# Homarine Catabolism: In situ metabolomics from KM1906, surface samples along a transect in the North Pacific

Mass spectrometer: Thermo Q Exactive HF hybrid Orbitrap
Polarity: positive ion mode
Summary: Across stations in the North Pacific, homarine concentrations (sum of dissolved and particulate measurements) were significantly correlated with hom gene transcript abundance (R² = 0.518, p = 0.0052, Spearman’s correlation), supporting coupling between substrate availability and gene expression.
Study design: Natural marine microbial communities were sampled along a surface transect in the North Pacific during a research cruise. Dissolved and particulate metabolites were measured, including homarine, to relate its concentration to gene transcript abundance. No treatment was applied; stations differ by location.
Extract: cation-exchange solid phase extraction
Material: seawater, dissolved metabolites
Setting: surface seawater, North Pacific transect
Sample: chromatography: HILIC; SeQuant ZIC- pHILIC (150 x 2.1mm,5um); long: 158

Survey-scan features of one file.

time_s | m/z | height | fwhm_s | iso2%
105 | 222.149 | 4.7e4 | 6 | -
105 | 193.002 | 4.6e4 | 12 | -
105 | 294.191 | 4.4e4 | 14 | -
105 | 174.149 | 4.1e4 | 12 | -
105 | 84.058 | 3.4e4 | 46 | -
105 | 244.264 | 2.8e4 | 21 | -
106 | 197.117 | 8.2e4 | 14 | -
106 | 145.134 | 7.8e4 | 8 | -
106 | 220.133 | 7.3e4 | 32 | -
106 | 72.045 | 5.8e4 | 14 | -
106 | 105.045 | 5.7e4 | 13 | -
106 | 150.027 | 3.9e4 | 5 | -
106 | 189.091 | 3.9e4 | 11 | -
106 | 246.207 | 3.0e4 | 9 | -
106 | 204.139 | 2.9e4 | 10 | -
107 | 189.113 | 6.7e4 | 20 | -
107 | 239.212 | 5.5e4 | 7 | -
107 | 181.086 | 5.5e4 | 17 | -
107 | 177.127 | 4.6e4 | 16 | -
107 | 223.133 | 4.0e4 | 21 | -
107 | 173.117 | 3.9e4 | 6 | -
107 | 190.123 | 3.4e4 | 14 | -
108 | 172.146 | 9.3e4 | 7 | -
108 | 91.030 | 8.0e4 | 327 | -
108 | 164.107 | 7.9e4 | 14 | -
108 | 146.118 | 7.6e4 | 7 | -
108 | 254.223 | 7.6e4 | 6 | -
108 | 105.070 | 6.6e4 | 29 | -
108 | 227.347 | 6.5e4 | 14 | -
108 | 176.107 | 6.4e4 | 14 | -
108 | 228.160 | 6.1e4 | 28 | -
108 | 170.154 | 5.8e4 | 18 | -
108 | 135.117 | 5.4e4 | 20 | -
108 | 221.074 | 4.6e4 | 8 | -
108 | 286.053 | 4.6e4 | 7 | -
108 | 136.112 | 4.4e4 | 23 | -
108 | 106.053 | 3.9e4 | 8 | -
108 | 158.096 | 3.9e4 | 12 | -
109 | 165.091 | 8.3e4 | 22 | -
109 | 209.138 | 7.4e4 | 6 | -
109 | 119.086 | 6.1e4 | 26 | -
109 | 166.123 | 5.8e4 | 12 | -
109 | 165.102 | 5.5e4 | 9 | -
109 | 147.080 | 5.3e4 | 33 | -
109 | 316.248 | 5.0e4 | 17 | -
109 | 354.312 | 4.9e4 | 4 | -
109 | 476.307 | 4.4e4 | 7 | -
109 | 290.233 | 4.4e4 | 11 | -
109 | 190.144 | 4.4e4 | 7 | -
109 | 217.191 | 4.4e4 | 13 | -
109 | 248.164 | 4.1e4 | 26 | -
109 | 318.028 | 3.9e4 | 14 | -
109 | 113.096 | 3.8e4 | 13 | -
109 | 99.045 | 3.8e4 | 20 | -
109 | 73.085 | 3.6e4 | 28 | -
109 | 151.076 | 2.8e4 | 14 | -
109 | 381.348 | 8.3e4 | 6 | -
109 | 154.123 | 7.3e4 | 26 | -
109 | 232.154 | 6.8e4 | 17 | -
109 | 242.223 | 6.0e4 | 12 | -
109 | 138.055 | 5.4e4 | 7 | -
109 | 167.143 | 3.8e4 | 10 | -
109 | 164.071 | 3.7e4 | 8 | -
109 | 71.050 | 3.6e4 | 11 | -
109 | 262.144 | 3.2e4 | 7 | -
110 | 179.092 | 9.7e4 | 5 | -
110 | 226.144 | 8.5e4 | 32 | -
110 | 218.175 | 5.2e4 | 14 | -
110 | 204.123 | 4.6e4 | 17 | -
110 | 331.214 | 4.1e4 | 7 | -
110 | 127.112 | 4.0e4 | 33 | -
110 | 187.126 | 3.5e4 | 33 | -
111 | 122.097 | 8.0e4 | 11 | -
111 | 93.041 | 5.1e4 | 63 | -
111 | 292.236 | 4.7e4 | 5 | -
111 | 262.201 | 3.6e4 | 19 | -
111 | 175.133 | 3.2e4 | 6 | -
111 | 67.042 | 3.2e4 | 4 | -
111 | 116.053 | 2.6e4 | 8 | -
112 | 81.070 | 5.1e4 | 30 | -
112 | 302.185 | 5.0e4 | 9 | -
112 | 400.888 | 4.5e4 | 13 | -
112 | 160.133 | 4.4e4 | 27 | -
112 | 254.175 | 4.0e4 | 19 | -
112 | 183.522 | 3.7e4 | 5 | -
112 | 161.060 | 3.6e4 | 7 | -
112 | 117.111 | 3.6e4 | 9 | -
112 | 183.149 | 3.5e4 | 11 | -
112 | 93.045 | 3.4e4 | 15 | -
112 | 242.045 | 3.1e4 | 6 | -
112 | 83.050 | 2.7e4 | 11 | -
112 | 288.192 | 2.2e4 | 4 | -
113 | 171.138 | 8.2e4 | 8 | -
113 | 286.157 | 6.2e4 | 12 | -
113 | 184.302 | 5.1e4 | 5 | -
113 | 222.091 | 5.0e4 | 10 | -
113 | 196.096 | 4.6e4 | 13 | -
113 | 348.248 | 4.6e4 | 11 | -
113 | 103.076 | 4.4e4 | 18 | -
113 | 73.077 | 4.2e4 | 14 | -
113 | 335.978 | 4.1e4 | 10 | -
113 | 99.081 | 4.0e4 | 20 | -
113 | 215.053 | 3.1e4 | 11 | -
113 | 69.045 | 2.5e4 | 8 | -
114 | 152.107 | 9.4e4 | 16 | -
114 | 135.097 | 8.5e4 | 9 | -
114 | 240.066 | 7.2e4 | 5 | -
114 | 345.168 | 5.8e4 | 10 | -
114 | 144.081 | 5.2e4 | 10 | -
114 | 187.133 | 4.4e4 | 7 | -
114 | 346.174 | 4.2e4 | 12 | -
114 | 327.202 | 3.6e4 | 5 | -
114 | 276.181 | 3.6e4 | 25 | -
114 | 181.065 | 3.0e4 | 5 | -
114 | 250.052 | 2.2e4 | 8 | -
115 | 298.157 | 7.6e4 | 12 | -
115 | 161.096 | 6.4e4 | 26 | -
115 | 127.076 | 6.2e4 | 31 | -
115 | 150.112 | 5.3e4 | 5 | -
115 | 301.178 | 4.0e4 | 5 | -
115 | 324.167 | 3.7e4 | 10 | -
115 | 234.185 | 3.6e4 | 25 | -
115 | 169.134 | 2.8e4 | 5 | -
115 | 110.097 | 2.8e4 | 5 | -
115 | 84.057 | 2.6e4 | 13 | -
116 | 116.071 | 9.7e4 | 8 | -
116 | 241.155 | 8.3e4 | 43 | -
116 | 315.149 | 6.3e4 | 9 | -
116 | 158.060 | 6.0e4 | 10 | -
116 | 182.060 | 5.5e4 | 12 | -
116 | 238.086 | 4.5e4 | 25 | -
116 | 199.144 | 4.1e4 | 17 | -
116 | 124.112 | 3.7e4 | 19 | -
116 | 151.087 | 3.5e4 | 8 | -
116 | 332.186 | 2.9e4 | 8 | -
116 | 299.162 | 2.7e4 | 10 | -
116 | 96.056 | 2.6e4 | 6 | -
117 | 222.149 | 2.7e4 | 8 | -
117 | 306.181 | 2.1e4 | 6 | -
118 | 121.029 | 8.0e4 | 6 | -
118 | 220.097 | 6.6e4 | 9 | -
118 | 168.066 | 3.0e4 | 9 | -
119 | 283.175 | 8.5e4 | 7 | -
119 | 276.066 | 8.2e4 | 13 | -
119 | 192.160 | 2.6e4 | 5 | -
119 | 256.059 | 2.6e4 | 7 | -
119 | 85.065 | 8.9e4 | 8 | -
119 | 209.138 | 7.7e4 | 6 | -
119 | 99.056 | 6.4e4 | 15 | -
119 | 138.113 | 3.7e4 | 5 | -
119 | 131.086 | 3.7e4 | 10 | -
119 | 192.066 | 3.6e4 | 6 | -
119 | 354.099 | 2.9e4 | 17 | -
119 | 388.212 | 2.4e4 | 7 | -
119 | 235.081 | 2.4e4 | 5 | -
119 | 210.113 | 2.1e4 | 5 | -
120 | 279.134 | 7.9e4 | 6 | -
120 | 225.110 | 7.2e4 | 9 | -
120 | 173.129 | 3.7e4 | 16 | -
120 | 292.061 | 3.1e4 | 7 | -
120 | 137.060 | 2.9e4 | 5 | -
120 | 111.067 | 2.8e4 | 10 | -
120 | 276.217 | 2.6e4 | 14 | -
120 | 150.085 | 2.5e4 | 6 | -
120 | 203.139 | 2.4e4 | 5 | -
120 | 131.163 | 2.2e4 | 9 | -
121 | 220.154 | 7.5e4 | 10 | -
121 | 206.139 | 2.9e4 | 10 | -
121 | 106.066 | 2.5e4 | 33 | -
121 | 109.076 | 2.0e4 | 5 | -
122 | 196.076 | 6.0e4 | 12 | -
122 | 207.092 | 4.7e4 | 10 | -
122 | 195.113 | 3.0e4 | 6 | -
122 | 174.091 | 2.3e4 | 7 | -
122 | 177.102 | 2.0e4 | 4 | -
123 | 111.044 | 9.0e4 | 6 | -
123 | 185.128 | 5.8e4 | 13 | -
123 | 105.070 | 5.4e4 | 12 | -
123 | 399.109 | 3.3e4 | 5 | -
124 | 153.102 | 4.7e4 | 24 | -
124 | 155.070 | 3.9e4 | 11 | -
124 | 113.060 | 3.3e4 | 18 | -
125 | 157.084 | 7.0e4 | 6 | -
125 | 286.117 | 4.9e4 | 125 | -
125 | 260.186 | 3.2e4 | 14 | -
125 | 181.134 | 3.0e4 | 7 | -
125 | 191.164 | 2.8e4 | 10 | -
126 | 289.122 | 7.7e4 | 6 | -
126 | 513.134 | 6.7e4 | 6 | -
126 | 141.102 | 6.1e4 | 9 | -
126 | 215.139 | 4.8e4 | 19 | -
126 | 208.133 | 4.3e4 | 14 | -
126 | 145.076 | 4.0e4 | 12 | -
126 | 191.091 | 3.2e4 | 4 | -
126 | 193.002 | 3.0e4 | 14 | -
126 | 312.041 | 2.9e4 | 23 | -
126 | 105.044 | 2.8e4 | 6 | -
126 | 101.071 | 2.4e4 | 5 | -
126 | 218.175 | 2.3e4 | 6 | -
127 | 139.087 | 7.6e4 | 14 | -
